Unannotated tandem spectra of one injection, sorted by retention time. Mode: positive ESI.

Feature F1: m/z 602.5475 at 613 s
**faint (below 5%)** 237.242 / 599.626 / 600.452 / 600.572
**intense (above 30% of base peak)** 602.544

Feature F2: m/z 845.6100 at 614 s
**faint (below 5%)** 189.094 / 207.100 / 217.085 / 261.074 / 298.104 / 317.183 / 561.350 / 599.504 / 674.471 / 723.492 / 731.526 / 734.479 / 735.495 / 782.580 / 843.537 / 843.605
**moderate (5-30%)** 146.985 / 235.098 / 279.086 / 297.095 / 673.465 / 733.487 / 782.531 / 785.587 / 786.595 / 842.645 / 843.658
**intense (above 30% of base peak)** 845.611

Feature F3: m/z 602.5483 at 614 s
**faint (below 5%)** 259.926 / 309.211 / 321.288 / 583.571 / 599.616 / 600.451 / 600.534 / 600.626
**intense (above 30% of base peak)** 602.545

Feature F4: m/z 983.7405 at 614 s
**faint (below 5%)** 146.984 / 226.950 / 467.259 / 577.517 / 599.498 / 600.510 / 723.401 / 724.483 / 725.512 / 783.428 / 783.503 / 784.510 / 832.584 / 833.560 / 845.574 / 846.551 / 846.600 / 848.567 / 848.664 / 849.655 / 850.581 / 916.555 / 981.676
**moderate (5-30%)** 723.500 / 782.567 / 783.571 / 784.573
**intense (above 30% of base peak)** 983.740

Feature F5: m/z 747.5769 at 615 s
**faint (below 5%)** 146.987 / 164.013 / 376.206 / 521.325 / 568.489 / 634.334 / 692.501 / 709.401 / 745.411
**moderate (5-30%)** 185.083 / 185.994 / 375.214 / 377.219 / 521.284 / 522.318 / 523.322 / 614.535 / 633.417 / 634.417 / 635.378 / 635.452 / 636.461 / 743.583 / 744.503 / 744.576
**intense (above 30% of base peak)** 184.076 / 745.558 / 747.573

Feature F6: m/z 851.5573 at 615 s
**faint (below 5%)** 577.456 / 724.362 / 784.475 / 847.505
**moderate (5-30%)** 164.990 / 216.922 / 265.251 / 577.519 / 578.525 / 600.399 / 600.498 / 601.506 / 673.511 / 724.470 / 724.507 / 725.506 / 783.460 / 784.551 / 785.554 / 847.620 / 848.635 / 849.558 / 849.654
**intense (above 30% of base peak)** 146.985 / 599.502 / 723.493 / 782.568 / 783.569

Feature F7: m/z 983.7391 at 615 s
**faint (below 5%)** 146.986 / 164.996 / 226.948 / 324.284 / 414.278 / 599.375 / 599.449 / 599.483 / 600.497 / 701.471 / 723.457 / 723.493 / 724.497 / 726.578 / 780.568 / 781.580 / 782.370 / 784.570 / 832.683 / 845.616 / 846.578 / 848.658 / 849.663 / 850.536 / 851.543
**moderate (5-30%)** 782.571 / 783.575
**intense (above 30% of base peak)** 983.738

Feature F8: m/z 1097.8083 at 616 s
**faint (below 5%)** 146.984 / 164.921 / 291.269 / 311.262 / 437.187 / 487.239 / 697.486 / 723.483 / 726.539 / 756.549 / 782.516 / 782.564 / 783.565 / 822.588 / 823.630 / 825.665 / 832.575 / 833.583 / 850.535 / 1028.749 / 1029.720 / 1093.871 / 1094.844 / 1095.785
**moderate (5-30%)** 226.953 / 309.279 / 310.284
**intense (above 30% of base peak)** 1097.809

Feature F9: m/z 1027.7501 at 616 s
**faint (below 5%)** 146.987 / 226.902 / 310.289 / 390.197 / 400.176 / 419.192 / 501.295 / 723.500 / 758.567 / 783.564 / 824.554 / 824.652 / 825.530 / 826.511 / 832.571 / 966.628 / 966.705 / 967.705
**moderate (5-30%)** 226.951 / 283.265 / 309.283 / 418.164 / 418.188 / 756.553 / 757.542 / 782.566 / 822.530
**intense (above 30% of base peak)** 1027.752

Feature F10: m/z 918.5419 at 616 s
**faint (below 5%)** 164.989 / 500.311 / 601.511 / 724.342 / 783.422 / 785.538 / 850.542 / 850.663 / 854.650 / 915.712
**moderate (5-30%)** 577.511 / 578.500 / 599.498 / 600.505 / 723.352 / 723.400 / 724.503 / 725.503 / 782.385 / 782.429 / 784.566 / 848.650 / 849.669 / 850.703
**intense (above 30% of base peak)** 146.986 / 723.496 / 782.569 / 783.567

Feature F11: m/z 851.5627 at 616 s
**faint (below 5%)** 467.238 / 601.518 / 673.484 / 724.274 / 735.492 / 783.442 / 788.596
**moderate (5-30%)** 164.995 / 577.519 / 578.523 / 579.507 / 600.503 / 724.493 / 725.479 / 782.362 / 782.405 / 784.572 / 785.572 / 787.602 / 847.627 / 848.624 / 849.558 / 849.664
**intense (above 30% of base peak)** 146.986 / 599.494 / 723.495 / 782.566 / 783.575

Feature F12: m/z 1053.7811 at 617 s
**faint (below 5%)** 146.981 / 226.954 / 291.268 / 311.279 / 599.501 / 600.515 / 666.499 / 723.493 / 724.499 / 725.541 / 782.360 / 783.496 / 784.568 / 845.621 / 848.669 / 849.662 / 850.514 / 850.552 / 983.728 / 984.710 / 985.710 / 1049.827 / 1050.799
**moderate (5-30%)** 309.276 / 310.281 / 782.568 / 783.568
**intense (above 30% of base peak)** 1053.779

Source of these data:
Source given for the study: animalia
Mass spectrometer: maXis
Preparation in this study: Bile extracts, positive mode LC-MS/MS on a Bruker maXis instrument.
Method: positive mode LC-MS/MS, maXis
Material: bile
Dataset: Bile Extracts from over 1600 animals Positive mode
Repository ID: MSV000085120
